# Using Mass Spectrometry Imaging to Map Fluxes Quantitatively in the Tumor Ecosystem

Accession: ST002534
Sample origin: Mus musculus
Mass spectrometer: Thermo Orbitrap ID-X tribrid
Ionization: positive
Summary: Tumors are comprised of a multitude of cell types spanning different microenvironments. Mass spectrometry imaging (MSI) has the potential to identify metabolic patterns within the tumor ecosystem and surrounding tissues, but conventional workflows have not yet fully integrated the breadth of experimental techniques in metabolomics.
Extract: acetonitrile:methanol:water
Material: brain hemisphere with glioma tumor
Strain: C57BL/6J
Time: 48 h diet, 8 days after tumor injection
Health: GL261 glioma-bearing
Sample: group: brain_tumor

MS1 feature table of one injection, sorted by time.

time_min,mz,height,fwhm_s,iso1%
10.16,112.076,2.6e3,88,-
10.19,136.062,2.6e4,245,-
10.19,111.092,4.6e3,33,-
10.22,86.060,5.0e4,16,-
10.22,98.984,3.9e4,154,-
10.22,86.059,9.4e3,16,-
10.22,158.154,7.7e3,10,-
10.22,132.102,6.6e3,25,-
10.22,113.107,6.1e3,70,-
10.22,103.075,5.6e3,12,-
10.22,191.139,3.4e3,10,-
10.22,408.892,2.7e3,27,-
10.25,103.087,8.0e3,12,-
10.25,141.051,6.5e3,60,-
10.25,258.978,4.2e3,35,-
10.25,116.002,4.1e3,19,-
10.29,178.975,1.2e4,10,-
10.29,121.086,1.1e4,10,-
10.29,87.044,9.7e3,12,-
10.29,83.060,9.2e3,14,-
10.29,152.071,8.8e3,14,-
10.29,100.112,6.6e3,14,-
10.29,89.060,6.4e3,21,-
10.29,139.123,6.3e3,12,-
10.29,116.143,6.0e3,25,-
10.29,88.076,5.7e3,22,-
10.29,95.060,5.6e3,35,-
10.29,147.076,5.5e3,94,-
10.29,96.044,3.8e3,80,-
10.29,149.023,3.0e3,41,-
10.29,115.123,2.9e3,84,-
10.29,124.076,2.7e3,25,-
10.29,530.903,2.5e3,21,-
10.32,74.096,6.8e4,16,-
10.32,81.045,5.5e4,12,4
10.32,122.095,1.4e4,22,-
10.32,166.086,1.1e4,14,-
10.32,184.073,6.6e3,27,-
10.32,100.076,6.0e3,14,-
10.32,93.045,5.5e3,23,-
10.32,157.028,5.4e3,12,-
10.32,152.092,3.7e3,12,-
10.35,592.825,4.0e3,166,-
10.35,152.107,2.9e3,37,-
10.35,120.066,2.6e3,57,-
10.38,352.928,3.9e4,66,-
10.38,212.092,3.6e4,16,-
10.38,246.177,6.9e3,10,-
10.38,528.887,2.9e3,23,-
10.38,232.928,2.6e3,25,-
10.38,456.909,2.4e3,47,-
10.42,246.181,6.8e4,14,11
10.42,100.112,1.1e4,8,-
10.42,83.060,8.0e3,8,-
10.42,236.934,5.7e3,22,-
10.42,144.101,5.4e3,6,-
10.42,151.061,4.2e3,119,-
10.42,124.059,3.2e3,78,-
10.42,133.097,3.1e3,16,-
10.42,222.029,2.9e3,60,-
10.42,214.099,2.5e3,23,-
10.45,81.045,5.4e4,111,-
10.45,161.128,2.0e4,8,-
10.45,166.086,1.6e4,23,-
10.45,130.159,1.5e4,29,-
10.45,255.098,1.1e4,22,-
10.45,177.975,9.6e3,18,-
10.45,130.050,7.4e3,25,-
10.45,89.060,7.4e3,33,-
10.45,103.075,5.6e3,12,-
10.45,99.055,4.8e3,23,-
10.45,159.061,4.2e3,113,-
10.45,588.827,3.1e3,16,-
10.45,98.060,2.4e3,12,-
10.48,176.968,3.7e4,29,-
10.48,137.071,1.7e4,8,-
10.48,173.478,1.2e4,16,-
10.48,121.086,9.7e3,16,-
10.48,123.964,9.6e3,39,-
10.48,115.087,9.6e3,29,-
10.48,123.080,5.5e3,14,-
10.48,214.927,5.2e3,31,-
10.48,206.154,4.5e3,22,-
10.48,111.055,4.3e3,35,-
10.52,123.055,6.6e4,45,-
10.52,178.975,1.1e4,12,-
10.52,123.054,1.0e4,45,-
10.52,114.091,9.6e3,45,-
10.52,116.071,7.1e3,33,-
10.52,86.096,5.1e3,16,-
10.52,139.050,3.7e3,95,-
10.52,118.086,3.6e3,80,-
10.52,138.065,3.2e3,61,-
10.55,161.128,6.3e4,12,7
10.55,114.066,4.5e4,290,-
10.55,144.102,2.1e4,14,-
10.55,80.049,1.5e4,14,-
10.55,100.112,1.3e4,25,-
10.55,190.107,1.0e4,35,-
10.55,72.081,8.7e3,14,-
10.55,158.154,7.2e3,27,-
10.55,202.228,5.9e3,136,-
10.55,102.055,5.6e3,57,-
10.55,148.060,4.6e3,27,-
10.55,130.086,3.9e3,16,-
10.55,74.060,2.7e3,43,-
10.58,104.037,1.4e4,33,-
10.58,112.051,1.2e4,27,-
10.58,93.045,3.9e3,8,-
10.58,239.149,2.5e3,57,-
10.61,81.044,1.5e4,62,-
10.61,139.018,4.3e3,35,-
10.61,202.924,3.6e3,23,-
10.61,147.984,2.3e3,25,-
10.65,141.051,6.7e3,20,-
10.65,244.191,2.7e3,41,-
10.68,212.092,3.9e4,23,-
10.68,236.934,7.2e3,16,-
10.68,588.838,2.4e3,27,-
10.68,106.086,2.4e3,37,-
10.68,204.089,2.4e3,60,-
10.71,137.069,1.4e4,14,-
10.71,156.077,1.2e4,18,-
10.71,110.071,8.4e3,16,-
10.71,202.924,4.0e3,41,-
10.74,416.873,3.2e4,231,-
10.74,74.096,1.5e4,10,-
10.74,130.159,1.5e4,23,-
10.74,121.086,9.7e3,8,-
10.74,454.858,9.2e3,212,-
10.74,113.107,7.2e3,20,-
10.74,103.075,6.7e3,20,-
10.74,116.071,5.2e3,14,-
10.74,112.087,4.1e3,20,-
10.74,126.055,4.0e3,55,-
10.74,118.065,4.0e3,51,-
10.74,111.055,3.1e3,12,-
10.74,498.822,2.8e3,57,-
10.74,193.143,2.3e3,31,-
10.78,74.096,7.6e4,45,-
10.78,105.045,1.4e4,56,-
10.78,139.123,8.1e3,29,-
10.78,86.060,6.6e3,20,-
10.78,236.934,6.4e3,8,-
10.78,93.045,6.2e3,35,-
10.78,103.956,5.1e3,97,-
10.78,109.076,3.9e3,45,-
10.78,232.166,3.0e3,10,-
10.78,794.754,2.9e3,45,-
10.78,770.809,2.6e3,23,-
10.78,202.967,2.5e3,20,-
10.81,104.107,2.2e4,8,-
10.81,90.091,1.9e4,199,-
10.81,137.060,1.3e4,12,-
10.81,178.975,1.3e4,16,-
10.81,152.071,1.1e4,23,-
10.81,123.040,5.2e3,12,-
10.81,133.063,2.4e3,16,-
10.84,79.042,6.0e4,27,5
10.84,123.964,1.1e4,21,-
10.84,95.060,7.6e3,33,-
10.84,634.794,6.6e3,136,-
10.87,138.091,2.2e4,92,-
10.87,104.037,1.1e4,18,-
10.87,121.086,8.9e3,10,-
10.87,99.055,5.7e3,35,-
10.87,150.055,3.4e3,53,-
10.87,397.993,2.4e3,22,-
10.91,80.049,1.6e4,21,-
10.91,145.134,1.2e4,18,-
10.91,177.975,1.2e4,23,-
10.91,91.054,7.7e3,16,-
10.91,100.076,6.7e3,29,-
10.91,158.154,6.4e3,12,-
10.91,88.076,5.4e3,14,-
10.91,123.040,4.8e3,10,-
10.91,164.067,4.4e3,12,-
10.91,139.018,4.1e3,8,-
10.91,127.087,3.2e3,21,-
10.91,190.067,3.0e3,57,-
10.91,456.854,2.6e3,14,-
10.91,198.149,2.4e3,76,-
10.94,84.081,8.4e3,12,-
10.94,93.040,7.1e3,19,-
10.94,116.143,4.9e3,22,-
10.94,214.927,4.8e3,10,-
10.94,148.060,4.2e3,31,-
10.94,476.840,4.1e3,138,-
10.94,154.061,3.8e3,33,-
10.94,203.183,3.7e3,119,-
10.94,130.109,3.7e3,14,-
10.94,193.133,2.3e3,57,-
10.94,75.055,2.3e3,74,-
10.94,129.102,2.3e3,18,-
10.97,212.092,4.5e4,16,-
11.00,173.477,1.3e4,59,-
11.00,91.054,8.8e3,23,-
11.00,145.985,4.8e3,12,-
11.00,163.133,4.3e3,45,-
11.00,113.071,3.6e3,19,-
